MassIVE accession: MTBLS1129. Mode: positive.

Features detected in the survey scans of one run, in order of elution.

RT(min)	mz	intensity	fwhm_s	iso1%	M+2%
10.60	772.059	7.0e3	2	-	-
10.60	729.587	6.6e3	2	75	-
10.60	240.965	5.6e3	2	-	-
10.60	544.337	4.8e3	2	-	-
10.60	895.545	4.5e3	1	-	-
10.61	776.554	1.9e4	2	-	-
10.61	463.742	1.9e4	2	56	-
10.61	321.210	1.9e4	2	-	-
10.61	426.316	1.8e4	2	49	-
10.61	763.608	1.8e4	2	-	-
10.61	689.559	1.8e4	2	49	-
10.61	751.049	1.7e4	1	43	-
10.61	386.762	1.7e4	2	-	-
10.61	425.783	1.7e4	2	-	-
10.61	773.615	1.6e4	3	-	-
10.61	769.552	1.6e4	2	-	-
10.61	198.939	1.6e4	2	-	-
10.61	700.530	1.6e4	2	38	-
10.61	390.770	1.5e4	2	59	-
10.61	477.755	1.5e4	2	-	-
10.61	797.622	1.4e4	2	-	-
10.61	838.630	1.4e4	2	39	-
10.61	410.761	1.4e4	2	55	-
10.61	385.754	1.4e4	2	40	-
10.61	601.518	1.3e4	3	39	-
10.61	605.550	1.2e4	3	-	-
10.61	820.489	1.2e4	1	-	-
10.61	405.787	1.2e4	2	-	-
10.61	416.781	1.2e4	2	58	-
10.61	403.772	1.2e4	3	-	-
10.61	780.063	1.1e4	1	-	-
10.61	736.586	1.1e4	2	-	-
10.61	364.256	1.1e4	2	-	-
10.61	721.581	1.1e4	2	-	-
10.61	750.046	1.0e4	2	-	-
10.61	753.543	1.0e4	2	-	-
10.61	822.640	1.0e4	2	39	-
10.61	476.746	1.0e4	2	45	-
10.61	490.812	9.9e3	3	-	-
10.61	748.595	9.8e3	2	-	-
10.61	717.584	9.8e3	1	-	-
10.61	820.618	9.7e3	2	-	-
10.61	282.907	9.5e3	2	-	-
10.61	361.271	9.4e3	2	-	-
10.61	846.499	8.7e3	2	-	-
10.61	791.048	8.5e3	1	-	-
10.61	422.230	7.9e3	2	-	-
10.61	785.070	7.9e3	1	61	-
10.61	716.516	7.2e3	2	-	-
10.61	804.054	7.1e3	1	-	-
10.61	216.950	6.7e3	1	-	-
10.61	702.539	6.6e3	2	-	-
10.61	360.220	6.5e3	2	-	-
10.61	291.888	6.5e3	2	-	-
10.61	738.531	6.5e3	2	-	-
10.61	763.052	6.1e3	1	-	-
10.61	199.952	5.4e3	2	-	-
10.61	384.287	5.4e3	2	-	-
10.61	370.249	5.2e3	3	-	-
10.61	594.484	5.0e3	1	-	-
10.61	423.768	4.8e3	2	-	-
10.61	369.745	4.8e3	2	-	-
10.61	788.046	4.4e3	1	-	-
10.61	489.755	3.9e3	2	-	-
10.61	583.507	3.7e3	2	-	-
10.61	437.790	3.4e3	2	-	-
10.61	490.365	3.4e3	2	-	-
10.61	627.535	1.8e4	3	40	-
10.61	381.742	1.5e4	2	48	-
10.61	577.519	1.4e4	3	37	-
10.61	472.737	1.3e4	2	51	-
10.61	394.749	1.2e4	2	45	-
10.61	575.503	1.1e4	3	-	-
10.61	380.268	1.1e4	3	53	-
10.61	143.980	1.0e4	2	-	-
10.61	395.756	1.0e4	2	52	-
10.61	343.788	8.5e3	2	-	-
10.61	331.843	8.3e3	11	-	-
10.61	485.737	7.2e3	2	-	-
10.61	360.849	6.6e3	3	-	-
10.61	625.518	5.6e3	3	-	-
10.61	599.505	5.4e3	3	-	-
10.61	611.543	4.2e3	2	-	-
10.61	385.276	4.2e3	2	-	-
10.61	609.528	3.3e3	2	-	-
10.61	464.344	3.3e3	2	-	-
10.61	262.859	3.1e3	1	-	-
10.62	247.891	1.9e4	2	-	-
10.62	379.251	1.6e4	3	40	-
10.62	100.956	1.2e4	4	-	-
10.62	242.913	1.0e4	6	-	-
10.62	289.891	9.7e3	2	-	-
10.62	421.227	8.7e3	2	-	-
10.62	299.891	8.1e3	5	-	-
10.62	860.508	6.8e3	2	50	-
10.62	472.229	6.2e3	3	-	-
10.62	378.209	6.1e3	2	-	-
10.62	434.304	5.5e3	3	65	-
10.62	484.730	5.1e3	3	-	-
10.62	432.763	5.1e3	2	-	-
10.62	359.166	4.4e3	2	-	-
10.62	269.919	4.0e3	12	-	-
10.62	886.530	3.6e3	3	-	-
10.62	401.869	3.2e3	3	-	-
10.62	481.722	3.1e3	3	-	-
10.62	228.895	2.9e3	4	-	-
10.62	531.198	2.7e3	2	-	-
10.62	406.748	1.9e4	3	55	-
10.62	335.167	1.6e4	3	-	-
10.62	248.900	1.6e4	17	-	-
10.62	369.351	1.5e4	4	29	-
10.62	420.762	1.3e4	2	-	-
10.62	419.756	9.3e3	2	57	-
10.62	299.886	8.2e3	2	-	-
10.62	480.723	6.4e3	3	71	-
10.62	417.846	4.2e3	7	-	-
10.62	493.240	3.1e3	2	-	-
10.62	478.723	2.8e3	2	-	-
10.63	953.425	1.0e4	2	-	-
10.63	303.884	9.8e3	6	-	-
10.63	167.985	7.1e3	5	-	-
10.63	231.898	7.1e3	12	-	-
10.63	155.975	6.6e3	6	-	-
10.63	285.892	5.1e3	16	-	-
10.63	479.722	4.7e3	3	-	-
10.63	466.216	4.1e3	3	82	-
10.63	300.893	3.4e3	4	-	-
10.63	153.981	3.2e3	1	-	-
10.63	483.722	3.2e3	3	-	-
10.63	467.715	2.4e3	2	-	-
10.63	200.972	2.4e3	2	-	-
10.63	124.956	1.5e4	5	-	-
10.63	246.864	1.2e4	3	-	-
10.63	943.394	7.8e3	2	-	-
10.63	135.992	6.0e3	5	-	-
10.63	951.418	5.7e3	2	-	-
10.63	941.392	4.8e3	1	-	-
10.63	979.449	4.3e3	2	-	-
10.63	955.432	3.9e3	2	-	-
10.63	173.929	3.8e3	16	-	-
10.63	465.210	3.5e3	2	-	-
10.63	376.822	3.3e3	6	-	-
10.63	359.816	3.2e3	4	-	-
10.63	197.915	3.0e3	3	-	-
10.63	201.975	2.7e3	6	-	-
10.63	104.958	2.4e3	4	-	-
10.64	142.976	1.8e4	13	-	-
10.64	277.860	1.4e4	2	-	-
10.64	126.970	1.3e4	3	-	-
10.64	261.891	1.1e4	7	-	-
10.64	133.926	1.1e4	4	-	-
10.64	91.504	8.6e3	6	-	-
10.64	129.952	8.3e3	19	-	-
10.64	225.911	7.4e3	4	-	-
10.64	279.859	6.6e3	3	-	-
10.64	254.915	6.4e3	4	-	-
10.64	486.821	6.0e3	6	-	-
10.64	294.862	5.4e3	4	-	-
10.64	295.867	4.1e3	3	-	-
10.64	245.914	3.8e3	8	-	-
10.64	117.958	3.3e3	8	-	-
10.64	213.887	3.2e3	3	-	-
10.64	500.842	3.0e3	8	-	-
10.64	202.894	3.0e3	6	-	-
10.64	261.888	1.1e4	2	-	-
10.64	278.894	8.8e3	7	-	-
10.64	90.008	6.2e3	12	-	-
10.64	186.954	5.9e3	7	-	-
10.64	108.962	5.6e3	6	-	-
10.64	156.986	5.2e3	6	-	-
10.64	408.788	4.7e3	6	-	-
10.64	264.873	3.7e3	18	-	-
10.64	127.457	3.6e3	8	-	-
10.64	378.814	3.4e3	6	-	-
10.64	100.510	3.4e3	5	-	-
10.64	524.856	3.4e3	10	-	-
10.64	304.894	3.2e3	4	-	-
10.64	365.826	3.2e3	2	-	-
10.64	252.971	3.1e3	13	-	-
10.64	199.976	3.0e3	3	-	-
10.64	94.965	3.0e3	6	-	-
10.64	298.869	2.5e3	3	-	-
10.64	204.967	2.5e3	6	-	-
10.64	527.847	2.4e3	6	-	-
10.65	98.512	1.3e4	14	-	-
10.65	149.956	7.1e3	6	-	-
10.65	99.512	7.0e3	7	-	-
10.65	363.788	6.6e3	17	-	-
10.65	149.081	4.5e3	6	-	-
10.65	195.991	4.0e3	9	-	-
10.65	72.937	3.7e3	19	-	-
10.65	280.887	3.3e3	4	-	-
10.65	238.943	3.3e3	4	-	-
10.65	88.509	3.1e3	12	-	-
10.65	211.953	2.6e3	28	-	-
10.65	465.753	2.5e3	14	-	-
10.65	69.994	2.4e3	3	-	-
10.66	125.082	8.8e3	7	-	-
10.66	127.967	8.6e3	4	-	-
10.66	136.462	6.8e3	7	-	-
10.66	184.985	4.1e3	5	-	-
10.66	257.936	4.0e3	2	-	-
10.66	304.889	3.2e3	4	-	-
10.66	147.970	3.0e3	8	-	-
10.66	504.833	2.8e3	8	-	-
10.66	68.993	1.5e4	10	-	-
10.66	115.978	1.3e4	12	-	-
10.66	165.112	6.6e3	5	-	-
10.66	262.919	3.2e3	6	-	-
10.66	189.960	2.9e3	3	-	-
10.67	275.888	1.5e4	8	-	-
10.67	392.815	1.3e4	8	-	-
10.68	112.956	1.5e4	12	-	-
10.68	81.520	1.8e4	8	-	-
10.68	244.946	5.4e3	10	-	-
10.68	325.869	2.8e3	12	-	-
10.69	239.966	1.2e4	7	-	-
10.69	61.008	5.6e3	8	-	-
10.69	134.116	2.6e3	12	-	-
10.69	73.531	2.5e3	10	-	-
10.69	167.012	1.8e4	19	-	-
10.69	176.971	1.3e4	16	-	-
10.69	256.941	5.6e3	8	-	-
10.69	134.119	2.4e3	3	-	-
10.70	236.939	6.3e3	13	-	-
10.70	82.014	3.9e3	13	-	-
10.70	167.549	2.7e3	14	-	-
10.70	240.965	2.4e3	5	-	-
10.70	272.933	6.5e3	3	-	-
10.70	372.871	3.9e3	9	31	-
10.70	56.966	3.1e3	14	-	-
10.70	199.982	2.9e3	3	-	-
10.70	338.902	2.4e3	19	-	-
10.71	237.907	5.2e3	9	-	-
10.71	257.975	4.6e3	5	-	-
10.71	365.828	3.4e3	11	-	-
10.71	449.780	3.0e3	12	-	-
10.71	349.856	2.5e3	7	-	-
10.71	216.950	2.4e3	7	-	-
10.71	208.943	1.6e4	16	-	-
10.71	297.875	6.4e3	10	-	-
10.71	148.976	5.6e3	16	-	-
10.71	388.842	4.2e3	14	-	-
10.71	321.897	3.1e3	26	-	-
10.71	282.903	2.7e3	7	-	-
10.71	293.902	2.5e3	3	-	-
10.72	154.003	3.3e3	17	-	-
10.73	191.939	4.0e3	78	-	-
10.74	348.825	3.6e3	17	-	-
10.74	298.878	3.4e3	13	-	-
10.75	360.845	3.1e3	4	-	-
10.77	246.861	7.9e3	5	-	-
10.77	277.863	4.4e3	7	-	-
10.77	227.945	2.5e3	3	-	-
10.77	175.535	3.4e3	20	-	-
10.78	320.828	4.5e3	17	-	-
10.78	199.976	4.0e3	16	-	-
10.79	219.899	1.4e4	2	-	-
10.79	246.864	7.5e3	5	-	-
10.80	259.895	1.8e4	8	-	-
10.80	302.926	3.5e3	42	-	-
10.81	155.992	5.9e3	6	-	-
10.82	152.994	5.3e3	30	-	-
10.82	423.806	2.6e3	14	-	-
10.82	278.894	2.6e3	3	-	-
10.82	231.901	5.2e3	2	-	-
10.83	215.927	3.1e3	10	-	-
10.84	334.870	6.1e3	16	-	-
10.84	203.905	2.3e3	18	-	-
10.84	231.898	4.4e3	2	-	-
10.85	246.861	6.7e3	4	-	-
10.85	318.898	6.1e3	20	-	-
10.85	155.990	6.2e3	21	-	-
10.86	256.938	2.3e3	3	-	-
10.87	295.879	3.2e3	32	-	-
10.88	231.901	3.6e3	4	-	-
10.88	252.968	2.7e3	5	-	-
10.88	297.868	2.5e3	6	-	-
10.90	246.864	5.3e3	6	-	-
10.90	218.974	5.5e3	23	-	-
10.90	236.939	5.2e3	5	-	-
10.91	166.470	2.5e3	24	-	-
10.92	190.970	2.6e3	3	-	-
10.92	257.975	3.5e3	9	-	-
10.93	190.966	2.7e3	29	-	-
10.94	352.881	2.7e3	21	-	-
10.95	111.983	9.2e3	6	-	-
10.95	217.994	3.8e3	18	-	-
10.95	255.000	2.3e3	4	-	-
10.95	145.955	3.2e3	25	-	-
10.96	275.888	2.3e3	4	-	-
10.96	142.964	7.1e3	3	-	-
10.97	234.946	4.1e3	11	-	-
10.97	257.979	3.7e3	5	-	-
10.98	231.901	3.0e3	2	-	-
10.99	336.909	5.2e3	32	-	-
11.00	198.941	1.3e4	1	-	-
11.00	194.154	1.1e4	38	-	-
11.00	280.097	7.1e3	1	-	-
11.00	77.039	6.7e3	2	-	-
11.00	100.113	6.5e3	1	-	-
11.00	368.846	5.0e3	2	-	-
11.00	495.800	3.7e3	2	-	-
11.01	323.878	3.2e3	32	-	-
11.01	305.900	6.4e3	37	-	-
11.03	261.895	3.2e3	3	-	-
11.04	307.904	4.1e3	42	-	-
11.04	278.935	3.7e3	39	-	-
11.05	236.939	5.3e3	19	-	-
11.05	234.949	3.4e3	3	-	-
11.07	111.983	5.9e3	3	-	-
11.08	278.932	3.4e3	2	-	-
11.12	111.968	5.1e3	3	-	-
11.13	217.994	3.6e3	9	-	-
11.14	355.040	2.3e3	37	-	-
11.14	112.957	4.0e3	3	-	-
11.14	149.939	2.3e3	52	-	-
11.15	274.958	2.5e3	6	-	-
11.16	239.966	2.3e3	6	-	-
11.18	272.933	2.4e3	4	-	-
11.20	257.975	5.0e3	8	-	-
11.21	111.968	4.3e3	9	-	-
11.22	144.999	3.1e3	8	-	-
11.24	195.958	6.3e3	35	-	-
11.26	220.166	2.5e3	3	-	-
11.27	155.978	3.2e3	7	-	-
11.27	130.016	3.0e3	9	-	-
11.28	254.997	5.2e3	46	-	-
11.29	272.933	2.8e3	6	-	-
11.29	274.958	2.7e3	3	-	-
11.32	194.151	4.7e3	6	-	-
11.32	220.169	2.8e3	10	-	-
11.32	231.907	2.3e3	6	-	-
11.34	220.166	2.5e3	3	-	-
11.37	279.907	4.4e3	33	-	-
11.38	257.975	7.1e3	8	-	-
11.38	112.958	2.7e3	5	-	-
11.39	247.891	2.9e3	14	-	-
11.40	257.979	7.5e3	4	-	-
11.40	217.994	3.2e3	9	-	-
11.40	239.966	2.7e3	11	-	-
11.40	220.169	2.6e3	2	-	-
11.41	111.968	2.8e3	7	-	-
11.41	274.965	2.7e3	5	-	-
11.42	130.016	3.7e3	14	-	-
11.42	216.083	2.4e3	7	-	-
11.43	194.152	4.5e3	10	-	-
11.43	165.046	2.9e3	61	-	-
11.44	236.939	4.2e3	5	-	-
11.44	155.981	3.1e3	4	-	-
11.44	357.074	2.6e3	3	-	-
11.45	162.007	4.4e3	31	-	-
11.45	239.969	2.4e3	4	-	-
11.46	272.933	2.7e3	6	-	-
11.48	274.961	3.1e3	2	-	-
11.50	88.954	1.9e4	1	-	-
11.50	77.040	1.4e4	1	-	-
11.50	198.941	1.1e4	1	15	-
11.50	100.113	7.1e3	1	-	-
11.50	231.908	6.4e3	6	-	-
11.50	280.097	5.6e3	1	-	-
11.50	368.845	3.8e3	1	-	-
11.50	192.943	2.8e3	2	-	-
11.51	126.989	2.8e3	7	-	-
11.51	220.166	3.1e3	5	-	-
11.51	307.907	2.8e3	14	-	-
11.53	155.975	2.6e3	3	-	-
11.54	195.958	5.5e3	22	-	-
11.55	155.979	2.8e3	3	-	-
11.55	217.994	2.4e3	2	-	-
11.56	216.086	2.6e3	3	-	-
11.56	130.015	3.4e3	4	-	-
11.57	239.966	2.9e3	3	-	-
11.62	112.978	2.7e3	8	-	-
11.64	239.969	2.5e3	5	-	-
11.65	231.907	2.8e3	4	-	-
11.66	257.975	8.6e3	14	-	-
11.67	357.080	2.8e3	27	-	-
11.68	220.169	3.4e3	6	-	-
11.68	255.942	7.9e3	3	-	-
11.69	236.939	3.6e3	3	-	-
11.70	239.966	2.6e3	2	-	-
11.73	231.907	3.0e3	2	-	-
11.73	217.994	2.3e3	3	-	-
11.75	257.975	9.2e3	4	-	-
11.78	307.904	2.3e3	8	-	-
11.79	239.962	2.7e3	2	28	-
11.81	257.975	9.3e3	3	-	-
11.81	357.076	3.1e3	9	-	-
11.81	255.942	8.1e3	5	-	-
11.81	216.083	2.7e3	4	-	-
11.83	255.000	4.5e3	4	-	-
11.83	220.166	3.0e3	3	-	-
11.85	274.965	3.7e3	13	-	-
11.88	254.997	4.0e3	2	-	-
11.91	217.994	2.3e3	3	-	-
11.94	255.942	7.7e3	7	-	-
11.94	275.984	2.5e3	2	-	-
11.96	254.997	4.4e3	2	-	-
